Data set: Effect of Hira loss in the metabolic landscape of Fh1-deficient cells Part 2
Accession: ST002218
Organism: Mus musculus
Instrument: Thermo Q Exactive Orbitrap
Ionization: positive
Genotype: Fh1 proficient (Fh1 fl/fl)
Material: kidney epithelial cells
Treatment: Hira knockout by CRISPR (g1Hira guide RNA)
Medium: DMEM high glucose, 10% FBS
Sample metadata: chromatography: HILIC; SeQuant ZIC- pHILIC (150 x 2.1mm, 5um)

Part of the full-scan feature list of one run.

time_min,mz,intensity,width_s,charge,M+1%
0.20,88.076,5.7e5,19,-,-
0.32,212.081,1.4e5,17,-,-
0.35,98.984,5.8e5,18,-,-
0.43,212.065,1.1e5,17,-,-
0.45,79.021,7.3e5,61,-,-
0.45,88.076,6.7e5,5,-,-
0.49,212.127,1.2e5,19,-,-
0.62,88.076,6.1e5,29,-,-
0.77,461.139,1.5e5,63,-,-
0.79,212.109,1.2e5,27,-,-
0.79,447.159,1.2e5,64,-,-
0.83,98.984,5.8e5,24,-,-
0.86,146.980,2.1e5,61,-,-
0.88,163.133,9.3e5,20,-,-
0.88,114.066,5.0e5,18,-,-
0.98,212.087,2.7e5,46,-,-
1.03,88.076,6.1e5,11,-,-
1.03,144.982,4.2e5,67,-,-
1.05,427.154,1.4e5,60,-,-
1.07,424.186,1.0e5,48,-,-
1.15,880.589,1.1e6,7,1,49
1.15,577.519,9.8e5,5,1,28
1.15,84.507,8.8e5,14,-,-
1.15,627.534,8.6e5,7,1,61
1.15,629.550,7.1e5,5,1,42
1.15,339.289,6.3e5,5,-,-
1.15,887.563,5.2e5,6,-,-
1.15,492.324,4.7e5,6,-,-
1.15,311.258,4.3e5,7,-,-
1.15,852.557,4.1e5,6,-,-
1.15,889.576,3.8e5,5,-,-
1.15,601.518,3.7e5,5,-,-
1.15,817.579,2.7e5,6,-,-
1.17,734.498,9.4e5,7,1,47
1.17,812.544,8.9e5,9,1,53
1.17,854.574,8.6e5,10,1,49
1.17,840.570,6.2e5,6,-,-
1.17,876.557,6.1e5,6,-,-
1.17,82.954,5.7e5,15,-,-
1.17,830.569,5.0e5,9,-,-
1.17,536.504,5.0e5,15,-,-
1.17,856.584,4.3e5,9,-,-
1.17,603.535,4.2e5,7,-,-
1.17,825.655,3.6e5,11,-,-
1.17,842.588,2.9e5,5,-,-
1.17,610.541,2.6e5,9,-,-
1.17,82.952,2.3e5,10,-,-
1.17,87.734,1.6e5,9,-,-
1.19,730.570,1.0e6,21,-,-
1.19,780.588,1.0e6,16,1,48
1.19,702.541,7.4e5,7,-,-
1.19,824.615,6.6e5,9,-,-
1.19,714.506,6.2e5,11,1,31
1.19,663.453,5.9e5,10,1,38
1.19,882.604,5.3e5,10,-,-
1.19,826.667,4.5e5,13,-,-
1.19,538.520,4.4e5,7,-,-
1.19,89.841,2.1e5,10,-,-
1.19,87.062,1.5e5,6,-,-
1.19,90.290,1.5e5,14,-,-
1.21,494.348,9.7e5,15,-,-
1.21,719.467,9.5e5,11,2,75
1.21,722.511,8.9e5,17,-,-
1.21,700.527,8.9e5,15,1,33
1.21,778.537,8.8e5,16,1,73
1.21,125.000,6.1e5,19,-,-
1.21,862.630,5.4e5,10,-,-
1.21,801.655,5.3e5,16,-,-
1.21,733.487,5.2e5,11,-,-
1.21,826.628,5.2e5,11,-,-
1.21,87.623,5.1e5,5,-,-
1.21,860.615,4.7e5,16,1,40
1.21,864.646,4.2e5,5,-,-
1.21,807.517,4.2e5,12,2,113
1.21,674.511,4.0e5,20,-,-
1.21,87.063,2.0e5,7,-,-
1.23,690.507,1.0e6,19,1,44
1.23,81.504,9.9e5,15,-,-
1.23,741.479,9.5e5,11,2,64
1.23,87.511,9.3e5,14,-,-
1.23,692.522,8.7e5,15,-,-
1.23,785.507,8.3e5,9,2,64
1.23,82.955,7.5e5,5,-,-
1.23,763.493,6.6e5,9,2,106
1.23,618.400,6.6e5,10,-,-
1.23,738.506,6.1e5,19,-,-
1.23,802.666,5.7e5,18,-,-
1.23,87.509,5.7e5,14,-,-
1.23,503.320,5.4e5,11,-,-
1.23,698.512,5.3e5,19,-,-
1.23,87.174,4.9e5,14,-,-
1.23,86.952,4.8e5,9,-,-
1.23,84.061,4.2e5,15,-,-
1.23,84.732,4.0e5,14,-,-
1.23,78.280,4.0e5,16,-,-
1.23,90.066,3.7e5,10,-,-
1.23,86.950,3.7e5,14,-,-
1.23,81.618,3.5e5,11,-,-
1.23,820.582,3.5e5,9,-,-
1.23,83.067,3.2e5,16,-,-
1.23,78.278,3.1e5,15,-,-
1.23,822.599,2.4e5,10,-,-
1.23,78.502,2.4e5,6,-,-
1.23,587.387,2.4e5,13,-,-
1.23,844.640,2.4e5,7,-,-
1.23,84.060,2.3e5,13,-,-
1.23,90.065,2.2e5,12,-,-
1.23,753.527,2.2e5,10,-,-
1.23,82.730,2.2e5,15,-,-
1.23,91.988,2.0e5,6,-,-
1.23,83.066,1.9e5,13,-,-
1.23,82.843,1.5e5,7,-,-
1.23,79.951,1.4e5,6,-,-
1.26,84.619,1.1e6,15,-,-
1.26,811.665,1.1e6,18,1,42
1.26,840.645,1.1e6,15,1,52
1.26,842.663,9.6e5,7,1,50
1.26,81.170,9.2e5,16,-,-
1.26,820.644,8.9e5,18,-,-
1.26,650.897,7.9e5,14,-,-
1.26,167.034,7.6e5,16,-,-
1.26,87.176,7.5e5,15,-,-
1.26,84.395,7.4e5,15,-,-
1.26,675.440,7.1e5,14,2,78
1.26,824.651,6.7e5,17,-,-
1.26,653.426,6.3e5,11,2,98
1.26,79.841,6.0e5,10,-,-
1.26,81.169,5.9e5,15,-,-
1.26,546.400,5.8e5,13,-,-
1.26,634.452,5.3e5,5,-,-
1.26,688.527,5.0e5,15,-,-
1.26,590.426,4.8e5,8,-,-
1.26,113.132,4.7e5,15,-,-
1.26,82.732,4.7e5,13,-,-
1.26,825.617,4.0e5,9,-,-
1.26,78.503,3.9e5,14,-,-
1.26,677.495,3.8e5,15,-,-
1.26,87.287,2.7e5,16,-,-
1.26,84.730,2.3e5,14,-,-
1.26,81.616,1.9e5,10,-,-
1.26,468.390,1.6e5,10,-,-
1.26,79.952,1.6e5,5,-,-
1.28,760.656,1.1e6,11,1,52
1.28,689.559,1.0e6,15,-,-
1.28,98.984,1.0e6,36,-,-
1.28,458.348,9.7e5,14,-,-
1.28,760.642,9.4e5,8,-,-
1.28,785.651,7.6e5,14,-,-
1.28,631.414,6.5e5,11,2,64
1.28,609.400,6.3e5,7,-,-
1.28,261.149,5.4e5,10,-,-
1.28,425.363,5.1e5,9,-,-
1.28,816.588,4.9e5,8,-,-
1.28,78.174,4.9e5,16,-,-
1.28,723.515,4.7e5,19,-,-
1.28,664.527,4.4e5,15,-,-
1.28,190.145,3.5e5,14,-,-
1.28,79.840,3.1e5,14,-,-
1.28,71.084,2.8e5,14,-,-
1.28,407.280,2.5e5,10,-,-
1.28,87.735,2.4e5,6,-,-
1.28,189.641,1.8e5,7,-,-
1.28,97.820,1.6e5,7,-,-
1.30,502.374,8.6e5,13,-,-
1.30,121.028,7.2e5,6,-,-
1.30,414.321,7.2e5,16,-,-
1.30,694.924,7.2e5,15,-,-
1.30,764.558,6.6e5,13,1,78
1.30,370.355,6.6e5,10,-,-
1.30,714.542,6.4e5,15,1,55
1.30,716.436,6.3e5,10,-,-
1.30,485.290,5.3e5,18,-,-
1.30,731.575,4.9e5,19,-,-
1.30,858.599,3.9e5,10,-,-
1.30,547.404,3.7e5,9,-,-
1.30,752.520,3.6e5,25,-,-
1.30,689.455,2.1e5,13,-,-
1.30,81.617,1.7e5,11,-,-
1.32,814.688,6.9e5,19,-,-
1.32,380.337,4.7e5,15,-,-
1.32,482.405,3.3e5,11,-,-
1.34,650.396,1.1e6,16,1,31
1.34,676.492,9.3e5,19,-,-
1.34,406.353,7.9e5,16,-,-
1.34,688.491,5.9e5,14,-,-
1.34,421.260,5.2e5,16,-,-
1.34,729.591,3.9e5,18,-,-
1.34,738.949,3.8e5,9,-,-
1.34,739.509,3.6e5,6,-,-
1.34,526.432,3.1e5,20,-,-
1.34,78.173,2.2e5,18,-,-
1.36,540.330,1.1e6,16,2,55
1.36,703.513,1.1e6,19,-,-
1.36,359.164,9.7e5,10,-,-
1.36,628.885,8.8e5,14,2,41
1.36,417.357,8.0e5,18,-,-
1.36,694.422,8.0e5,18,-,-
1.36,267.172,7.1e5,11,-,-
1.36,419.373,6.5e5,11,-,-
1.36,246.152,5.4e5,9,-,-
